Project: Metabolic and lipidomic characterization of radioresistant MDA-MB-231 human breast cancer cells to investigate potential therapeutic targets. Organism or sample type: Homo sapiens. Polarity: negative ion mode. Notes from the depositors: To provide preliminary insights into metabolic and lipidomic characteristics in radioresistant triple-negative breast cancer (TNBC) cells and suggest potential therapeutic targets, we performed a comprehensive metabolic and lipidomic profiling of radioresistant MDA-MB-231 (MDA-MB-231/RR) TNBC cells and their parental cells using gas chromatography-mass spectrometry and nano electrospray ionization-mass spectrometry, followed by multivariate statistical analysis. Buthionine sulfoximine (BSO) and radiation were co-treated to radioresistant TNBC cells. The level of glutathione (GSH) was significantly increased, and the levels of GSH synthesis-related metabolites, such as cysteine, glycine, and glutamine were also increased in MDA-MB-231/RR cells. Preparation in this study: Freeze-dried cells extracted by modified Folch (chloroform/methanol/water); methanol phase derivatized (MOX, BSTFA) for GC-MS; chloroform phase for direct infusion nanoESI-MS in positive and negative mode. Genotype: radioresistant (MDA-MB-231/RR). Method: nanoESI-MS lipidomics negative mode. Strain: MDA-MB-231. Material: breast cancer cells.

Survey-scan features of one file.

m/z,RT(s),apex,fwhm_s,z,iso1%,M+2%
609.0,46,7.6e3,6,-,-,-
562.1,47,8.1e3,3,-,-,-
534.7,47,7.9e3,2,-,-,-
610.0,47,6.8e3,2,-,-,-
584.1,47,8.9e3,4,-,-,-
785.3,47,9.4e3,6,-,-,-
610.5,47,7.8e3,29,-,-,-
566.0,47,7.7e3,5,-,-,-
584.8,47,1.7e4,6,-,-,-
807.5,47,7.8e3,13,-,-,-
563.1,47,2.1e4,6,-,-,-
586.4,48,8.5e3,4,-,-,-
788.4,48,1.3e4,7,-,-,-
587.1,48,9.3e3,1,-,-,-
807.9,48,8.4e3,20,1,62,-
562.7,48,1.3e4,1,-,-,-
534.6,48,7.0e3,1,-,-,-
582.9,49,7.4e3,8,-,-,-
786.5,49,1.3e4,9,-,-,-
534.9,49,8.7e3,3,-,-,-
807.9,49,7.2e3,28,-,-,-
578.0,50,7.6e3,5,-,-,-
786.0,50,1.3e4,4,1,80,-
608.8,50,7.4e3,13,-,-,-
789.5,50,6.9e3,5,-,-,-
565.1,50,1.2e4,4,-,-,-
558.8,50,7.9e3,6,-,-,-
747.5,50,7.8e3,5,-,-,-
586.7,50,9.3e3,4,1,56,-
584.0,50,7.9e3,3,-,-,-
788.0,50,9.9e3,2,-,-,-
594.2,50,8.4e3,9,-,-,-
885.6,50,1.0e4,4,-,-,-
586.0,51,1.0e4,19,-,-,-
608.9,51,8.0e3,8,-,-,-
609.2,51,6.9e3,6,-,-,-
537.0,51,1.4e4,15,-,-,-
536.4,51,8.0e3,5,-,-,-
587.4,51,7.7e3,6,-,-,-
788.4,51,1.2e4,9,1,55,-
585.1,52,1.5e4,3,-,-,-
564.8,52,1.2e4,2,-,-,-
561.3,52,7.9e3,4,-,-,-
566.0,52,8.3e3,11,-,-,-
565.0,52,1.4e4,10,-,-,-
885.6,52,1.1e4,3,1,56,-
561.2,52,8.4e3,21,-,-,-
536.1,52,6.8e3,16,-,-,-
594.1,52,9.0e3,4,-,-,-
584.8,52,1.6e4,5,-,-,-
786.2,52,1.3e4,3,-,-,-
562.5,52,1.1e4,1,-,-,-
565.7,52,7.5e3,3,-,-,-
558.9,52,7.4e3,10,-,-,-
563.8,53,1.1e4,4,-,-,-
564.4,53,1.0e4,1,-,-,-
536.6,53,8.5e3,1,-,-,-
608.1,53,7.6e3,3,-,-,-
611.2,53,7.0e3,7,-,-,-
785.8,53,1.3e4,12,-,-,-
586.7,53,9.7e3,14,-,-,-
563.0,53,1.9e4,5,-,-,-
561.2,54,8.1e3,15,-,-,-
788.5,54,1.2e4,1,1,52,-
747.6,54,7.2e3,3,-,-,-
583.8,54,7.5e3,3,-,-,-
584.1,55,1.0e4,8,-,-,-
786.6,55,9.2e3,2,-,-,-
610.6,55,7.7e3,29,-,-,-
760.4,55,8.2e3,8,-,-,-
564.5,55,1.1e4,1,-,-,-
558.9,55,8.3e3,8,-,-,-
608.5,55,7.5e3,3,-,-,-
610.2,55,7.0e3,12,-,-,-
786.7,55,1.2e4,10,-,-,-
594.1,55,8.2e3,8,1,52,-
586.5,55,7.0e3,2,-,-,-
785.1,55,6.7e3,7,-,-,-
564.2,55,1.3e4,12,-,-,-
785.6,55,9.9e3,2,-,-,-
583.1,55,7.5e3,5,-,-,-
586.8,55,9.5e3,7,-,-,-
585.6,56,8.1e3,3,-,-,-
536.5,56,1.1e4,4,-,-,-
561.0,56,8.6e3,3,-,-,-
759.9,56,8.6e3,15,-,-,-
789.3,56,7.2e3,6,-,-,-
760.6,56,7.9e3,5,-,-,-
564.1,56,1.3e4,3,-,-,-
584.2,56,1.1e4,7,-,-,-
534.7,57,6.9e3,3,-,-,-
885.5,57,1.1e4,7,-,-,-
787.9,57,9.7e3,4,-,-,-
565.0,57,1.4e4,4,1,59,-
562.1,57,7.6e3,3,-,-,-
559.1,57,7.6e3,3,-,-,-
535.3,57,9.2e3,5,-,-,-
808.1,57,7.2e3,6,-,-,-
885.6,57,1.0e4,13,1,54,-
608.9,57,8.3e3,3,-,-,-
583.4,57,7.4e3,6,-,-,-
536.0,57,6.8e3,8,-,-,-
583.1,58,8.2e3,18,-,-,-
608.3,58,7.5e3,3,1,63,-
807.8,58,7.0e3,8,-,-,-
786.2,58,1.3e4,8,1,55,-
787.5,58,8.0e3,2,-,-,-
535.0,58,1.1e4,12,-,-,-
586.1,58,9.4e3,13,-,-,-
562.9,58,1.8e4,5,-,-,-
747.5,58,6.8e3,5,-,-,-
564.3,58,1.3e4,8,-,-,-
587.0,58,8.8e3,4,-,-,-
537.1,59,1.3e4,4,-,-,-
610.1,59,8.0e3,11,-,-,-
584.9,59,1.7e4,17,1,51,-
786.7,59,9.2e3,3,-,-,-
760.2,59,8.8e3,3,-,-,-
610.9,59,7.3e3,14,-,-,-
747.6,59,7.4e3,4,-,-,-
787.6,59,7.0e3,2,-,-,-
785.3,60,7.0e3,2,-,-,-
606.9,60,6.8e3,15,-,-,-
585.2,60,1.5e4,4,-,-,-
788.5,60,1.3e4,10,-,-,-
594.2,60,8.3e3,8,-,-,-
587.3,60,8.2e3,3,-,-,-
536.9,60,1.4e4,6,-,-,-
534.6,60,7.6e3,4,-,-,-
610.7,61,7.0e3,4,-,-,-
807.4,61,7.3e3,10,-,-,-
561.0,61,6.8e3,10,-,-,-
563.9,61,1.2e4,9,-,-,-
608.4,61,8.5e3,10,-,-,-
563.1,61,1.8e4,8,-,-,-
584.2,61,1.1e4,6,-,-,-
566.0,61,8.0e3,4,-,-,-
885.7,61,1.0e4,3,1,58,-
586.2,61,9.4e3,34,-,-,-
584.6,61,1.5e4,4,-,-,-
788.1,61,1.2e4,6,-,-,-
565.3,61,1.2e4,1,-,-,-
586.0,62,9.3e3,14,-,-,-
559.1,62,6.9e3,6,-,-,-
760.1,62,7.4e3,2,-,-,-
608.4,62,7.1e3,2,-,-,-
787.4,62,6.8e3,2,-,-,-
585.1,62,1.6e4,5,-,-,-
786.3,63,1.3e4,11,-,-,-
537.0,63,1.3e4,7,1,32,-
611.1,63,7.0e3,5,-,-,-
747.6,63,8.7e3,3,-,-,-
594.2,63,9.3e3,4,-,-,-
787.1,63,7.7e3,1,-,-,-
566.0,63,7.8e3,10,-,-,-
583.8,63,6.9e3,3,-,-,-
760.4,64,8.2e3,5,-,-,-
585.7,64,8.0e3,4,-,-,-
535.9,64,6.8e3,10,-,-,-
582.8,64,8.4e3,3,-,-,-
787.7,64,8.3e3,5,-,-,-
558.9,64,7.6e3,3,-,-,-
807.5,64,7.6e3,13,-,-,-
807.8,64,7.5e3,10,1,69,-
562.0,65,8.2e3,11,-,-,-
759.9,65,6.8e3,3,-,-,-
594.3,65,7.9e3,3,-,-,-
747.6,65,7.2e3,4,-,-,-
786.5,65,1.3e4,5,-,-,-
564.5,65,1.2e4,7,-,-,-
594.2,65,8.9e3,8,-,-,-
566.2,65,8.3e3,4,-,-,-
608.6,65,7.5e3,12,-,-,-
586.9,65,1.1e4,7,-,-,-
536.5,66,9.4e3,5,-,-,-
584.9,66,1.8e4,7,-,-,-
561.0,66,8.2e3,12,-,-,-
785.9,67,1.4e4,4,-,-,-
534.9,67,9.8e3,9,-,-,-
785.5,67,9.0e3,4,-,-,-
760.5,67,8.0e3,5,-,-,-
818.4,67,6.8e3,5,-,-,-
787.2,67,9.5e3,6,-,-,-
885.6,67,9.4e3,3,1,47,-
535.1,67,9.4e3,4,-,-,-
788.0,67,1.1e4,3,-,-,-
587.2,67,8.6e3,3,-,-,-
558.6,67,7.4e3,11,-,-,-
558.8,67,7.2e3,12,-,-,-
584.0,68,9.2e3,7,-,-,-
759.9,68,7.1e3,4,-,-,-
608.9,68,7.5e3,12,-,-,-
606.9,68,7.4e3,10,-,-,-
535.3,68,9.6e3,2,-,-,-
585.2,68,1.5e4,1,-,-,-
788.3,68,1.2e4,9,-,-,-
747.6,68,7.8e3,7,-,-,-
582.6,68,7.5e3,11,-,-,-
537.1,68,1.4e4,4,-,-,-
586.3,68,9.9e3,46,-,-,-
565.3,68,1.2e4,2,-,-,-
564.1,69,1.3e4,14,-,-,-
562.7,69,1.5e4,2,-,-,-
536.3,69,7.0e3,6,-,-,-
885.6,69,8.8e3,1,-,-,-
610.9,69,7.4e3,9,-,-,-
564.6,70,1.0e4,3,-,-,-
565.0,70,1.3e4,7,-,-,-
559.0,70,7.5e3,16,-,-,-
787.2,70,8.1e3,3,-,-,-
563.0,70,2.0e4,12,-,-,-
585.2,70,1.7e4,1,-,-,-
885.5,70,1.1e4,3,-,-,-
583.3,70,7.2e3,5,-,-,-
788.3,70,1.2e4,11,-,-,-
807.6,70,7.3e3,6,-,-,-
786.1,71,1.5e4,7,-,-,-
759.9,71,7.6e3,7,-,-,-
584.3,71,1.3e4,5,-,-,-
565.0,71,1.3e4,4,1,53,-
582.3,71,6.8e3,4,-,-,-
562.1,71,1.0e4,8,-,-,-
610.6,71,7.1e3,6,-,-,-
594.2,71,9.4e3,7,-,-,-
807.7,71,6.8e3,13,-,-,-
582.7,71,8.2e3,12,-,-,-
586.9,72,1.0e4,6,-,-,-
760.3,72,8.5e3,10,-,-,-
584.8,73,1.7e4,7,1,45,-
566.1,73,8.1e3,12,-,-,-
536.5,73,9.4e3,1,-,-,-
561.3,73,7.4e3,6,-,-,-
565.2,73,1.2e4,1,-,-,-
885.6,73,9.9e3,11,-,-,-
536.5,74,9.7e3,1,-,-,-
608.9,74,7.8e3,10,-,-,-
610.0,74,7.5e3,10,-,-,-
610.6,74,7.3e3,14,-,-,-
565.0,74,1.4e4,4,-,-,-
789.4,74,7.1e3,2,-,-,-
785.8,74,1.3e4,6,-,-,-
563.9,74,1.1e4,2,-,-,-
584.0,74,7.3e3,1,-,-,-
582.7,74,8.2e3,18,-,-,-
537.1,74,1.4e4,6,-,-,-
536.8,75,1.2e4,1,-,-,-
610.9,75,7.3e3,9,-,-,-
808.0,75,7.0e3,12,1,62,-
564.1,75,1.4e4,9,-,-,-
585.1,75,1.7e4,3,-,-,-
583.9,75,8.0e3,6,-,-,-
562.5,75,1.4e4,4,-,-,-
786.2,76,1.3e4,4,-,-,-
788.4,76,1.3e4,10,-,-,-
566.1,76,9.1e3,7,-,-,-
807.7,76,7.0e3,3,-,-,-
562.2,76,7.6e3,1,-,-,-
616.1,76,7.1e3,4,1,57,-
561.2,76,8.1e3,21,-,-,-
536.8,76,1.2e4,3,1,44,-
760.3,76,8.7e3,15,-,-,-
536.1,76,6.9e3,8,-,-,-
535.3,76,1.0e4,4,-,-,-
611.2,76,7.4e3,5,-,-,-
534.6,76,7.0e3,2,-,-,-
786.2,77,1.4e4,16,-,-,-
535.0,77,1.0e4,13,-,-,-
563.1,78,1.9e4,18,-,-,-
565.0,78,1.2e4,4,-,-,-
786.9,78,9.9e3,4,-,-,-
609.1,78,6.8e3,7,-,-,-
535.3,78,9.7e3,1,-,-,-
582.9,78,7.7e3,21,-,-,-
584.8,78,1.7e4,10,-,-,-
586.9,78,1.0e4,11,1,58,-
564.6,78,1.0e4,1,-,-,-
606.9,78,8.6e3,10,-,-,-
565.5,78,7.8e3,1,-,-,-
561.9,79,7.4e3,4,-,-,-
535.9,79,7.7e3,16,-,-,-
566.3,79,7.3e3,1,-,-,-
564.2,79,1.4e4,13,-,-,-
594.2,79,8.5e3,9,-,-,-
585.5,79,1.3e4,3,-,-,-
534.7,79,7.6e3,1,-,-,-
608.0,79,7.1e3,9,-,-,-
808.1,80,7.0e3,11,-,-,-
759.8,80,6.9e3,6,-,-,-
537.0,80,1.3e4,7,-,-,-
787.7,80,9.1e3,9,-,-,-
785.6,80,1.1e4,5,-,-,-
535.2,80,1.0e4,2,-,-,-
807.7,80,7.3e3,22,-,-,-
564.9,80,1.3e4,7,-,-,-
583.9,80,7.8e3,7,-,-,-
585.0,81,1.6e4,2,-,-,-
786.8,81,1.1e4,22,-,-,-
760.4,81,8.6e3,15,-,-,-
536.5,81,8.3e3,1,-,-,-
562.2,81,1.1e4,9,-,-,-
564.4,81,1.1e4,4,-,-,-
885.6,81,9.7e3,12,-,-,-
584.2,81,1.0e4,1,-,-,-
808.1,81,6.8e3,18,-,-,-
562.1,82,8.0e3,6,-,-,-
586.9,82,9.7e3,7,-,-,-
560.9,82,7.8e3,13,-,-,-
559.0,82,7.7e3,10,-,-,-
807.4,82,7.1e3,5,-,-,-
788.7,82,1.1e4,1,-,-,-
610.1,82,7.9e3,11,-,-,-
536.1,82,6.8e3,11,-,-,-
561.7,83,7.8e3,7,-,-,-
610.2,83,6.9e3,17,-,-,-
609.0,83,9.0e3,8,-,-,-
582.8,83,8.4e3,17,-,-,-
747.5,83,7.5e3,5,1,72,-
536.5,83,7.9e3,2,-,-,-
788.3,83,1.3e4,12,-,-,-
537.2,83,1.2e4,2,1,46,-
610.4,83,7.7e3,12,-,-,-
608.3,84,7.2e3,14,-,-,-
566.3,84,6.8e3,2,-,-,-
786.0,84,1.4e4,11,-,-,-
785.5,84,9.8e3,4,-,-,-
535.1,84,1.1e4,6,-,-,-
789.3,84,7.7e3,9,-,-,-
565.2,84,1.2e4,1,-,-,-
594.2,84,8.6e3,9,-,-,-
788.6,85,1.2e4,1,-,-,-
785.1,85,7.2e3,3,-,-,-
585.0,85,1.7e4,8,-,-,-
786.0,85,1.4e4,12,1,62,-
584.2,85,1.3e4,4,-,-,-
563.1,85,2.2e4,10,-,-,-
586.9,85,1.1e4,8,-,-,-
583.9,85,8.5e3,4,-,-,-
566.1,86,8.4e3,7,-,-,-
561.3,86,6.8e3,2,-,-,-
788.5,86,1.1e4,4,-,-,-
747.6,86,7.2e3,3,-,-,-
565.0,86,1.3e4,6,-,-,-
759.9,86,7.1e3,4,-,-,-
565.0,86,1.3e4,3,-,-,-
563.7,86,9.1e3,1,-,-,-
787.9,86,9.6e3,10,-,-,-
606.7,86,6.9e3,5,-,-,-
562.2,87,1.2e4,6,-,-,-
566.1,87,9.2e3,3,-,-,-
561.1,87,8.7e3,12,-,-,-
610.9,87,6.9e3,13,-,-,-
563.0,87,2.0e4,4,-,-,-
536.8,87,1.3e4,7,-,-,-
788.0,87,9.5e3,1,-,-,-
584.4,87,1.3e4,4,-,-,-
788.8,87,8.8e3,1,-,-,-
608.7,87,6.8e3,2,-,-,-
562.7,88,1.4e4,1,-,-,-
760.7,88,7.0e3,4,-,-,-
534.8,88,1.0e4,2,-,-,-
536.6,88,8.5e3,3,-,-,-
609.2,88,7.7e3,7,-,-,-
747.5,88,7.2e3,3,-,-,-
535.3,88,9.9e3,1,-,-,-
565.7,88,8.9e3,8,-,-,-
565.0,89,1.2e4,5,-,-,-
786.4,89,1.2e4,9,-,-,-
610.9,89,7.1e3,11,-,-,-
785.2,89,7.1e3,7,-,-,-
586.9,89,9.5e3,8,-,-,-
564.3,90,1.3e4,2,-,-,-
609.1,90,9.8e3,1,-,-,-
594.2,90,8.2e3,6,1,56,-
584.6,90,1.4e4,1,-,-,-
561.5,90,7.0e3,3,-,-,-
536.1,90,7.5e3,10,-,-,-
558.8,90,7.5e3,14,-,-,-
562.9,91,1.9e4,6,1,56,-
760.0,91,7.3e3,4,-,-,-
583.8,91,8.1e3,3,-,-,-
561.0,91,7.9e3,11,-,-,-
760.5,91,7.5e3,9,-,-,-
761.3,91,7.0e3,6,-,-,-
566.2,91,8.1e3,5,-,-,-
536.4,91,7.7e3,3,-,-,-
584.7,91,1.5e4,1,-,-,-
565.2,91,1.3e4,2,-,-,-
885.6,91,1.0e4,11,1,42,-
564.1,91,1.2e4,6,-,-,-
586.2,91,9.1e3,6,-,-,-
535.3,91,8.4e3,1,-,-,-
583.9,92,7.8e3,2,-,-,-
788.3,92,1.3e4,8,-,-,-
558.6,92,7.9e3,4,-,-,-
608.7,92,7.7e3,8,-,-,-
607.0,92,7.0e3,15,-,-,-
566.0,92,8.5e3,1,-,-,-
594.1,92,8.6e3,2,-,-,-
582.9,92,8.1e3,19,-,-,-
537.1,92,1.4e4,11,-,-,-
